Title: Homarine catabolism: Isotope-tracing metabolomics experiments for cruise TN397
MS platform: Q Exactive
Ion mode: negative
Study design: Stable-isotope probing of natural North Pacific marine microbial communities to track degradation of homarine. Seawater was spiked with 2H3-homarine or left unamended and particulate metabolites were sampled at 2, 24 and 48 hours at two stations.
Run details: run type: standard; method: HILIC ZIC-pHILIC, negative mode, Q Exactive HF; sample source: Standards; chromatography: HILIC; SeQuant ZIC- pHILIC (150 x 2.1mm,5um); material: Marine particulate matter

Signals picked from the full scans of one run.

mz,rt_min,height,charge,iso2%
73.016,0.08,7.0e6,-,-
74.024,0.10,9.2e5,-,-
101.023,0.10,6.7e5,-,-
83.024,0.11,8.3e6,1,-
68.013,0.11,7.2e6,-,-
80.964,0.11,6.2e6,-,-
86.024,0.11,3.2e6,1,-
65.013,0.11,3.2e6,1,-
98.024,0.11,3.1e6,-,-
122.035,0.11,2.7e6,-,-
92.024,0.11,2.4e6,-,-
95.024,0.11,2.1e6,-,-
82.029,0.11,2.0e6,-,-
125.035,0.11,1.9e6,-,-
65.997,0.11,1.8e6,-,-
96.008,0.11,1.8e6,-,-
116.928,0.11,1.8e6,-,-
111.019,0.11,1.7e6,-,-
99.019,0.11,1.6e6,-,-
108.020,0.11,1.6e6,-,-
75.008,0.11,1.6e6,-,-
134.035,0.11,1.5e6,-,-
69.008,0.11,1.4e6,-,-
85.003,0.11,1.3e6,-,-
113.035,0.11,1.3e6,-,-
72.992,0.11,1.2e6,-,-
72.008,0.11,1.0e6,-,-
105.045,0.11,8.7e5,-,-
114.019,0.11,8.4e5,-,-
76.003,0.11,8.4e5,-,-
124.051,0.11,8.2e5,-,-
100.003,0.11,7.4e5,-,-
84.008,0.11,6.8e5,-,-
94.029,0.11,6.3e5,-,-
131.035,0.11,6.1e5,-,-
87.008,0.11,5.6e5,-,-
127.050,0.11,5.4e5,-,-
84.019,0.11,5.2e5,-,-
61.987,0.40,4.8e6,-,-
133.051,0.64,6.9e5,-,-
81.045,0.75,9.1e5,-,-
61.987,0.82,4.0e6,-,-
145.051,0.89,1.4e6,-,-
120.056,0.89,1.3e6,-,-
105.045,0.89,1.1e6,-,-
121.051,0.89,8.7e5,-,-
123.055,0.89,8.2e5,-,-
147.067,0.89,6.9e5,-,-
134.035,0.89,6.7e5,1,-
157.051,0.89,6.1e5,-,-
61.017,0.91,5.3e5,-,-
107.035,1.05,3.8e6,-,-
92.024,1.05,2.1e6,-,-
81.045,1.05,1.1e6,-,-
121.051,1.05,1.0e6,-,-
136.051,1.05,9.2e5,-,-
82.029,1.05,8.9e5,1,-
66.009,1.05,8.5e5,-,-
110.035,1.05,8.1e5,-,-
111.055,1.05,7.4e5,-,-
76.987,1.05,7.3e5,-,-
95.024,1.05,7.2e5,-,-
159.067,1.05,6.1e5,-,-
171.067,1.05,5.9e5,1,-
61.987,1.06,3.7e6,-,-
61.987,1.18,3.8e6,-,-
298.943,1.29,1.1e6,1,6
80.964,1.41,1.1e6,-,-
61.987,1.55,3.6e6,-,-
94.980,1.55,1.8e6,-,-
61.017,1.56,7.4e5,-,-
105.045,1.59,1.0e6,-,-
135.008,1.65,8.3e6,1,1
136.011,1.65,6.1e5,1,-
181.050,1.67,5.6e6,1,-
80.964,1.70,1.5e6,-,-
111.055,1.70,6.4e5,-,-
61.987,1.72,3.4e6,-,-
61.987,1.81,3.5e6,-,-
61.017,1.84,6.3e5,-,-
132.056,1.85,1.9e6,-,-
136.051,1.85,8.7e5,-,-
124.051,1.85,7.4e5,-,-
122.035,1.85,7.2e5,-,-
112.985,1.87,2.6e7,1,-
68.995,1.87,2.5e6,-,-
107.043,1.90,1.2e6,-,-
131.035,1.90,9.4e5,-,-
133.051,1.90,9.1e5,1,-
515.288,1.93,2.0e6,1,4
514.285,1.98,6.7e6,-,-
115.075,2.04,1.2e6,1,-
81.045,2.04,1.1e6,-,-
81.045,2.21,1.1e6,1,-
107.043,2.21,9.7e5,-,-
124.051,2.21,7.7e5,-,-
133.051,2.21,7.3e5,-,-
91.021,2.22,1.6e6,-,-
61.987,2.27,3.0e6,-,-
101.060,2.27,8.4e5,-,-
134.035,2.27,7.2e5,-,-
122.035,2.27,5.8e5,1,-
121.051,2.28,9.2e5,1,-
166.054,2.37,2.2e6,-,-
61.987,2.53,3.3e6,-,-
144.066,2.54,4.5e6,1,-
107.043,2.56,7.9e5,-,-
123.011,2.83,9.2e6,1,-
61.987,2.83,3.2e6,-,-
61.987,2.97,3.1e6,-,-
121.051,2.97,7.8e5,-,-
81.045,2.97,7.8e5,-,-
61.987,3.11,3.1e6,-,-
110.035,3.12,6.5e5,-,-
92.024,3.14,1.6e6,-,-
120.056,3.14,1.2e6,-,-
107.043,3.14,1.0e6,-,-
125.035,3.15,3.1e6,1,-
105.045,3.15,8.9e5,-,-
61.987,3.18,3.3e6,-,-
110.035,3.20,5.6e5,-,-
61.987,3.37,3.3e6,-,-
61.987,3.47,3.8e6,-,-
80.964,3.47,1.3e6,-,-
133.051,3.52,7.5e5,-,-
148.062,3.55,7.1e6,1,-
61.987,3.69,3.3e6,-,-
61.017,3.77,6.7e5,-,-
107.043,3.89,8.6e5,-,-
61.987,3.93,3.5e6,-,-
80.964,3.95,8.8e5,-,-
61.987,3.98,4.6e6,-,-
132.056,3.98,2.6e6,1,-
121.051,3.98,2.4e6,1,-
92.024,3.98,1.6e6,-,-
66.009,3.98,1.4e6,-,-
133.051,3.98,1.4e6,-,-
131.035,3.98,1.3e6,-,-
134.035,3.98,1.2e6,-,-
136.051,3.98,1.2e6,1,-
81.045,3.98,1.2e6,-,-
124.051,3.98,1.0e6,-,-
122.035,3.98,9.4e5,-,-
95.024,3.98,7.9e5,-,-
110.035,3.98,7.4e5,-,-
175.062,3.98,6.4e5,-,-
135.067,3.98,6.2e5,-,-
123.011,3.98,5.9e5,-,-
108.056,3.98,5.1e5,-,-
107.043,4.09,1.2e6,-,-
111.019,4.12,3.5e6,1,-
61.987,4.13,3.6e6,-,-
109.028,4.19,1.9e6,1,-
108.021,4.19,1.9e6,1,-
153.019,4.21,2.2e7,1,1
248.973,4.27,2.8e7,1,-
61.987,4.27,3.6e6,-,-
61.017,4.30,5.5e5,-,-
61.987,4.34,3.5e6,-,-
130.050,4.34,8.1e5,-,-
92.024,4.39,1.7e6,-,-
105.045,4.39,1.1e6,-,-
107.043,4.39,1.1e6,-,-
76.987,4.39,8.3e5,-,-
131.035,4.39,7.9e5,-,-
111.055,4.39,7.2e5,-,-
79.956,4.51,9.5e5,-,-
61.017,4.51,6.0e5,-,-
108.995,4.53,2.1e7,1,5
80.964,4.56,9.7e5,-,-
122.035,4.65,8.0e5,1,-
80.964,4.71,8.1e5,-,-
130.050,4.81,2.6e6,-,-
61.017,4.84,7.9e5,-,-
61.017,4.84,6.4e5,-,-
61.987,4.85,3.0e6,-,-
61.001,4.88,7.1e5,-,-
122.035,4.90,5.3e5,-,-
126.904,4.91,3.2e7,-,-
61.995,4.91,8.7e6,-,-
188.905,4.91,6.7e5,-,-
62.996,4.93,6.2e6,-,-
92.025,4.93,8.0e5,-,-
61.987,4.94,4.3e6,-,-
66.009,4.94,1.5e6,-,-
107.043,4.94,1.4e6,-,-
81.045,4.94,1.4e6,-,-
136.051,4.94,1.2e6,-,-
111.055,4.94,1.2e6,-,-
76.987,4.94,1.0e6,-,-
123.055,4.94,1.0e6,-,-
95.024,4.94,8.6e5,-,-
80.964,4.96,1.2e6,-,-
61.987,5.05,1.0e7,-,-
134.046,5.10,5.4e6,-,-
80.964,5.13,1.1e6,-,-
105.045,5.19,1.3e6,-,-
80.964,5.21,1.1e6,-,-
166.017,5.24,1.1e7,-,-
61.987,5.24,3.3e6,-,-
